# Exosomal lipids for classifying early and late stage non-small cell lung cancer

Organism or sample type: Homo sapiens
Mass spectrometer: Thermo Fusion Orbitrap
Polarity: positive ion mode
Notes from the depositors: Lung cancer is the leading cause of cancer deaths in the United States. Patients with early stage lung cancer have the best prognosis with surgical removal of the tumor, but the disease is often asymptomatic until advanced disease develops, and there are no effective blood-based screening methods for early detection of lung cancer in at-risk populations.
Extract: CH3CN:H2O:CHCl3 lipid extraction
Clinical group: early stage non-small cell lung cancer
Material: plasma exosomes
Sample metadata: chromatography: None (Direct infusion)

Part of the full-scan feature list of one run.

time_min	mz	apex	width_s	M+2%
3.67	681.484	2.6e6	194	-
3.67	270.279	2.6e6	129	-
3.67	520.333	2.1e6	54	-
3.67	599.390	2.0e6	194	-
3.67	332.331	1.8e6	59	-
3.67	195.102	1.8e6	70	-
3.67	286.274	1.6e6	92	-
3.67	316.321	1.5e6	124	-
3.67	360.362	1.5e6	59	-
3.67	415.212	1.5e6	194	-
3.67	344.228	1.4e6	65	-
3.67	564.359	1.3e6	54	-
3.67	327.201	1.1e6	22	-
3.67	369.352	9.7e5	194	-
3.67	452.519	8.8e5	92	-
3.67	485.359	8.6e5	48	-
3.67	272.186	8.5e5	65	-
3.67	371.228	7.9e5	43	-
3.67	298.310	6.8e5	92	-
3.67	302.196	6.8e5	65	-
3.67	430.244	6.2e5	194	-
3.67	560.328	6.1e5	48	-
3.67	516.302	5.6e5	48	-
3.67	874.786	5.3e5	194	-
3.67	671.574	5.3e5	188	-
3.67	604.354	5.2e5	48	-
3.67	608.385	5.1e5	54	-
3.67	371.101	4.9e5	194	-
3.67	676.681	4.6e5	194	-
3.67	472.275	4.5e5	48	-
3.67	713.422	4.4e5	194	-
3.67	360.238	4.3e5	54	-
3.67	648.380	4.1e5	43	-
3.67	540.426	4.0e5	194	-
3.67	460.254	3.9e5	59	-
3.67	415.254	3.9e5	32	-
3.67	484.384	3.9e5	70	-
3.67	228.269	3.8e5	86	-
3.67	750.559	3.8e5	22	-
3.67	272.258	3.8e5	124	-
3.67	764.574	3.6e5	43	-
3.67	690.618	3.6e5	194	-
3.67	806.570	3.4e5	194	-
3.67	877.805	3.3e5	194	-
3.67	503.325	3.3e5	129	-
3.67	304.285	3.2e5	86	-
3.67	300.326	3.2e5	65	-
3.67	384.772	3.2e5	70	-
3.67	271.274	3.1e5	75	-
3.67	528.411	3.1e5	188	-
3.67	788.616	2.9e5	194	-
3.67	906.710	2.8e5	59	-
3.67	829.799	2.8e5	92	-
3.67	872.770	2.8e5	59	-
3.67	694.496	2.7e5	48	-
3.67	652.412	2.6e5	48	-
3.67	692.406	2.5e5	43	-
3.67	572.437	2.4e5	92	-
3.67	440.358	2.4e5	194	-
3.67	550.629	2.4e5	92	-
3.67	428.249	2.3e5	59	-
3.67	598.489	2.3e5	54	-
3.67	584.473	2.2e5	194	-
3.67	554.463	2.1e5	59	-
3.67	902.817	2.1e5	194	-
3.67	302.269	2.1e5	86	-
3.67	578.514	2.0e5	59	-
3.67	686.628	2.0e5	194	-
3.67	498.804	1.9e5	59	-
3.67	496.421	1.9e5	43	-
3.67	642.515	1.9e5	59	-
3.67	526.431	1.9e5	59	-
3.67	570.458	1.9e5	86	-
3.67	900.802	1.9e5	194	-
3.67	357.215	1.9e5	65	-
3.67	200.237	1.8e5	86	-
3.67	510.437	1.8e5	75	-
3.67	585.375	1.8e5	194	-
3.67	775.596	1.7e5	188	-
3.67	555.364	1.7e5	48	-
3.67	614.484	1.7e5	54	-
3.67	628.500	1.7e5	54	-
3.67	459.280	1.7e5	54	-
3.67	686.541	1.7e5	65	-
3.67	736.543	1.6e5	22	-
3.67	730.568	1.6e5	194	-
3.67	466.410	1.6e5	194	-
3.67	616.463	1.5e5	59	-
3.67	330.300	1.5e5	92	-
3.67	256.300	1.5e5	43	-
3.67	736.433	1.4e5	48	-
3.67	932.726	1.4e5	38	-
3.67	752.607	1.3e5	188	-
3.67	410.472	1.3e5	70	-
3.67	658.510	1.3e5	92	-
3.67	774.594	1.3e5	54	-
3.67	846.755	1.3e5	194	-
3.67	723.601	1.2e5	92	-
3.67	430.265	1.2e5	43	-
3.67	284.258	1.2e5	102	-
3.67	804.551	1.2e5	54	-
3.67	879.741	1.2e5	183	-
3.67	474.291	1.2e5	75	-
3.67	716.552	1.2e5	59	-
3.67	607.391	1.1e5	59	-
3.67	384.223	1.1e5	54	-
3.67	223.133	1.1e5	97	-
3.67	518.317	1.1e5	59	-
3.67	473.399	1.1e5	59	-
3.67	386.238	1.1e5	54	-
3.67	882.569	1.1e5	70	-
3.67	738.647	1.1e5	65	-
3.67	786.592	1.0e5	194	-
3.67	582.458	1.0e5	59	-
3.67	267.159	1.0e5	59	-
3.67	881.757	9.9e4	183	-
3.67	934.741	9.5e4	59	-
3.67	696.438	8.6e4	54	-
3.67	824.770	8.2e4	97	-
3.67	615.385	8.1e4	48	-
3.67	602.375	8.1e4	38	-
3.67	186.222	7.5e4	43	-
3.67	312.290	7.2e4	92	-
3.67	417.369	7.2e4	59	-
3.67	250.178	6.7e4	178	-
3.67	296.295	6.5e4	32	-
3.67	294.240	6.5e4	97	-
3.67	352.321	5.9e4	151	-
3.76	680.634	2.8e5	188	-
3.76	271.154	1.6e5	59	-
3.76	583.470	1.5e5	92	-
3.76	222.157	1.4e5	48	-
3.76	692.835	1.1e5	145	-
3.76	207.174	9.1e4	124	-
3.76	674.593	9.1e4	183	-
3.76	282.279	7.4e4	156	-
3.76	606.546	6.9e4	92	-
3.93	203.081	1.1e6	199	-
3.93	203.086	1.1e6	199	-
4.12	1211.592	1.2e3	23	-
4.12	1211.505	1.1e3	35	-
4.12	1582.348	1.1e3	35	-
4.12	1211.517	1.1e3	35	-
4.12	1211.549	7.6e2	35	-
4.12	1582.397	5.8e2	47	-
4.12	1582.489	5.5e2	35	-
4.12	1582.475	5.4e2	41	-
4.12	458.827	4.8e2	29	-
4.12	957.228	4.6e2	35	-
4.12	775.418	4.0e2	35	-
4.12	344.629	3.0e2	35	-
4.12	202.069	2.7e2	65	-
4.22	1211.537	2.7e3	23	-
4.22	200.062	1.3e3	53	-
4.22	1211.492	1.0e3	29	-
4.22	206.109	5.3e2	65	-
4.22	344.615	4.8e2	29	-
4.22	1570.122	3.0e2	29	-
4.32	202.078	5.9e5	24	-
4.32	1211.637	7.0e2	29	-
4.32	458.839	6.1e2	47	-
4.32	1582.531	5.1e2	47	-
4.32	1582.362	5.0e2	35	-
4.32	957.246	4.4e2	29	-
4.32	1589.936	3.9e2	41	-
4.32	957.279	3.6e2	35	-
4.32	344.627	3.3e2	35	-
4.32	775.411	3.3e2	35	-
4.32	458.823	3.1e2	35	-
4.42	190.065	9.9e2	65	-
4.42	1582.382	9.0e2	35	-
4.42	216.081	8.4e2	65	-
4.42	458.798	5.5e2	29	-
4.42	1489.943	5.0e2	53	-
4.42	1582.452	4.6e2	47	-
4.42	190.078	3.6e2	24	-
4.42	216.076	3.1e2	65	-
4.42	957.347	2.9e2	47	-
4.51	203.081	1.2e5	35	-
4.51	203.085	9.5e4	35	-
4.51	204.093	7.9e3	47	-
4.51	1211.480	1.4e3	23	-
4.51	344.638	6.9e2	35	-
4.51	206.105	3.4e2	65	-
4.51	458.783	3.4e2	35	-
4.51	957.217	3.1e2	35	-
4.51	201.082	2.5e2	65	-
4.61	202.085	3.3e2	53	-
4.61	181.089	2.5e2	41	-
4.71	202.074	9.5e2	65	-
4.71	202.081	8.9e2	35	-
4.71	202.047	5.4e2	29	-
4.71	619.233	2.4e2	29	-
4.81	202.079	3.8e3	47	-
4.81	215.073	1.9e3	65	-
4.81	192.093	9.9e2	65	-
4.81	202.073	5.3e2	65	-
4.81	205.088	5.2e2	65	-
4.81	202.082	4.8e2	59	-
4.91	202.076	3.9e3	24	-
4.91	202.080	1.3e3	29	-
4.91	202.074	1.1e3	35	-
4.91	198.046	3.0e2	47	-
5.00	214.065	1.1e3	65	-
5.30	594.161	2.7e5	33	-
5.39	590.426	2.1e6	49	6
5.39	634.453	2.0e6	49	6
5.39	546.400	1.9e6	49	-
5.39	678.479	1.7e6	49	-
5.39	722.505	1.5e6	49	7
5.39	502.374	1.5e6	44	-
5.39	344.228	1.1e6	65	-
5.39	458.348	1.1e6	38	-
5.39	766.531	9.4e5	54	10
5.39	427.378	7.3e5	38	-
5.39	444.405	6.5e5	44	-
5.39	353.136	6.0e5	44	-
5.39	810.557	5.1e5	49	-
5.39	449.360	3.3e5	49	-
5.39	414.321	2.9e5	49	-
5.39	419.316	2.6e5	92	-
5.39	371.147	2.4e5	49	-
5.39	384.217	2.1e5	38	-
5.39	389.257	2.1e5	44	-
5.39	436.309	2.0e5	33	-
5.39	854.584	2.0e5	49	-
5.39	458.322	1.7e5	33	-
5.39	414.296	1.6e5	65	-
5.39	560.416	1.5e5	44	-
5.39	549.507	1.5e5	43	-
5.39	530.369	1.4e5	33	-
5.39	574.395	1.4e5	27	-
5.39	692.494	1.4e5	60	-
5.39	732.374	1.3e5	27	-
5.39	480.335	1.3e5	44	-
5.39	726.573	1.2e5	44	-
5.39	736.521	1.2e5	38	-
5.39	402.227	1.1e5	44	-
5.39	980.278	1.1e5	38	-
5.39	486.343	1.0e5	38	-
5.39	284.295	1.0e5	151	-
5.39	600.468	1.0e5	54	-
5.39	384.223	1.0e5	32	-
5.39	682.546	9.5e4	44	-
5.39	591.385	9.5e4	27	-
5.39	638.520	9.4e4	49	-
5.39	565.362	9.3e4	49	-
5.39	648.432	9.1e4	33	-
5.39	472.363	9.0e4	33	-
5.39	415.254	7.7e4	27	-
5.39	441.321	7.5e4	22	-
5.39	665.272	7.1e4	27	-
5.39	433.331	7.1e4	22	-
5.48	647.459	1.2e6	97	11
5.48	529.462	1.1e6	27	-
5.48	648.462	5.2e5	140	-
5.48	578.514	4.3e5	27	-
5.48	583.470	2.3e5	32	-
5.48	473.399	2.3e5	27	-
5.48	604.442	1.7e5	38	-
5.48	569.454	1.4e5	48	-
5.48	556.442	1.3e5	81	-
5.48	898.610	1.3e5	44	-
5.48	282.279	1.1e5	194	-
5.48	516.390	1.1e5	33	-
5.48	606.546	1.1e5	22	-
5.48	706.474	1.0e5	22	-
5.48	628.499	1.0e5	97	-
5.48	1054.297	1.0e5	54	-
5.48	662.448	9.9e4	27	-
5.48	654.515	9.9e4	140	-
5.48	468.390	9.7e4	97	-
5.48	683.283	9.7e4	38	-
5.48	441.298	9.7e4	33	-
5.48	658.510	9.2e4	151	-
5.48	1128.316	8.9e4	108	-
5.48	814.624	8.8e4	54	-
5.48	458.384	8.3e4	44	-
5.48	898.771	8.2e4	81	-
5.48	644.494	8.2e4	44	-
5.48	674.557	7.9e4	81	-
5.48	302.269	7.8e4	22	-
5.57	420.885	2.1e5	280	-
5.57	216.923	1.7e5	280	-
5.57	815.700	1.0e5	285	-
5.57	512.416	9.4e4	92	-
5.57	357.716	8.4e4	48	-
5.57	669.441	8.0e4	54	-
5.57	730.568	7.8e4	33	-
5.66	652.417	1.6e5	44	-
5.66	672.526	9.4e4	140	-
5.66	905.836	9.3e4	54	-
5.66	496.421	9.3e4	60	-
5.66	685.415	9.1e4	43	-
5.66	1202.334	7.7e4	70	-
5.66	199.169	7.3e4	49	-
5.75	566.570	9.6e4	92	-
5.75	334.178	8.2e4	32	-
5.84	173.448	2.1e5	103	-
5.84	776.599	9.8e4	102	-
5.84	665.598	9.3e4	151	-
5.84	796.621	9.2e4	124	-
5.84	686.541	9.2e4	118	-
5.84	452.385	9.0e4	118	-
5.84	318.218	8.7e4	124	-
5.84	825.773	8.6e4	59	-
5.84	896.770	8.6e4	205	-
5.84	832.583	8.0e4	140	-
5.93	204.089	9.0e4	194	-
6.02	526.431	1.1e5	140	-
6.02	243.685	9.6e4	118	-
6.02	858.482	9.4e4	124	-
6.02	1129.315	7.7e4	54	-
6.02	434.780	6.9e4	32	-
6.10	488.872	2.0e5	280	-
6.10	437.186	7.7e4	54	-
6.10	504.858	7.2e4	43	-
6.19	389.257	1.5e5	54	-
6.19	257.247	9.6e4	135	-
6.19	582.618	8.6e4	75	-
6.19	683.608	8.2e4	38	-
6.28	870.739	7.8e4	135	-
6.37	761.588	1.2e6	119	-
6.37	904.832	1.0e5	113	-
6.37	695.499	9.7e4	102	-
6.37	692.634	8.2e4	48	-
6.37	666.434	7.5e4	59	-
6.37	191.107	6.6e4	48	-
6.37	757.557	6.3e4	48	-
6.46	442.791	9.6e4	183	-
6.46	207.174	8.9e4	264	-
6.46	253.180	8.7e4	54	-
6.46	240.152	7.8e4	38	-
6.46	820.739	7.3e4	91	-
6.46	687.631	6.3e4	48	-
6.55	252.159	1.0e5	210	-
6.55	583.879	1.0e5	97	-
6.55	504.280	9.8e4	43	-
6.55	624.665	9.3e4	91	-
6.55	167.070	8.8e4	54	-
6.55	1001.792	8.8e4	140	-
6.55	333.204	8.7e4	108	-
6.55	746.606	8.3e4	43	-
6.55	386.238	8.1e4	86	-
6.55	376.298	7.4e4	59	-
6.55	702.588	6.6e4	38	-
6.55	610.328	6.6e4	75	-
6.64	482.405	7.8e4	54	-
6.64	227.164	7.6e4	32	-
6.64	341.361	7.1e4	108	-
6.64	269.175	7.0e4	43	-
6.82	362.298	1.1e5	226	-
6.91	510.436	8.0e4	124	-
6.91	453.167	7.7e4	43	-
6.91	615.385	7.5e4	70	-
6.91	736.543	7.2e4	32	-
6.91	482.324	6.8e4	27	-
7.09	548.301	8.4e4	43	-
7.09	434.780	7.8e4	27	-
7.18	344.228	1.0e6	65	-
7.27	904.832	1.1e5	86	-
7.27	259.190	8.2e4	183	-
7.27	230.175	7.4e4	113	-
7.27	692.480	7.3e4	43	-
7.36	389.257	2.4e5	65	-
7.36	301.205	1.6e5	156	-
7.36	743.433	9.5e4	54	-
7.36	852.802	9.0e4	183	-
7.36	361.241	8.8e4	75	-
7.36	221.170	8.7e4	113	-
7.36	466.410	7.9e4	91	-
7.36	199.169	7.4e4	156	-
7.36	225.148	6.9e4	59	-
7.36	692.625	6.9e4	32	-
7.36	856.724	6.7e4	27	-
7.45	882.760	8.7e4	215	-
7.72	583.879	6.3e4	32	-
7.81	702.864	1.7e5	264	-
7.81	352.897	1.2e5	204	-
7.81	504.858	9.2e4	113	-
7.81	167.070	8.5e4	54	-
7.81	436.870	7.6e4	32	-
7.90	226.951	7.4e5	172	-
7.90	498.901	3.7e5	43	-
7.90	556.860	2.2e5	280	-
7.90	270.978	1.2e5	264	-
7.90	482.324	8.1e4	38	-
7.99	294.939	1.5e5	274	-
7.99	572.845	8.5e4	81	-
7.99	280.097	7.5e4	54	-
8.08	269.175	7.6e4	48	-
8.17	764.574	5.5e5	48	-
8.17	389.257	3.1e5	43	-
8.17	850.786	2.4e5	205	-
8.17	778.590	1.8e5	145	-
8.17	362.759	1.2e5	188	-
8.17	898.771	8.6e4	86	-
8.17	296.295	8.2e4	48	-
8.17	702.588	7.0e4	59	-
8.17	730.568	6.8e4	43	-
